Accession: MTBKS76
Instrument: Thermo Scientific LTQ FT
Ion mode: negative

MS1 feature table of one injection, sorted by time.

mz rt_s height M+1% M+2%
1389.623 2025 1.3e4 66 -
1088.534 2025 9.1e3 59 -
561.126 2025 3.4e3 - -
385.151 2027 1.1e4 - -
537.103 2027 3.1e3 - -
353.088 2027 2.8e3 - -
605.121 2027 2.0e3 - -
453.139 2027 1.9e3 - -
507.282 2029 3.4e3 - -
530.899 2029 2.5e3 - -
1041.644 2032 3.7e3 - -
278.918 2032 3.1e3 - -
1373.625 2032 2.3e3 - -
406.061 2034 1.9e3 - -
276.921 2039 3.0e3 - -
851.357 2041 2.1e3 - -
779.316 2044 1.4e4 43 -
548.214 2044 6.6e3 28 -
1159.581 2044 2.6e3 - -
579.173 2044 2.2e3 - -
881.366 2044 1.9e3 - -
616.203 2044 1.9e3 - -
710.264 2044 1.9e3 - -
731.278 2046 8.2e3 29 -
594.220 2046 5.3e3 28 -
1421.648 2046 5.3e3 57 36
444.091 2046 2.9e3 - -
1455.596 2048 1.6e4 63 -
716.301 2048 1.4e4 72 -
931.253 2048 1.2e4 46 -
803.282 2048 3.5e3 - -
804.285 2048 3.4e3 - -
1419.631 2048 2.7e3 - -
732.314 2048 2.6e3 - -
534.235 2048 2.6e3 - -
1341.588 2051 8.6e3 66 -
775.284 2051 2.3e3 - -
1209.556 2053 1.1e4 61 -
753.298 2053 3.7e3 - -
322.123 2053 2.4e3 - -
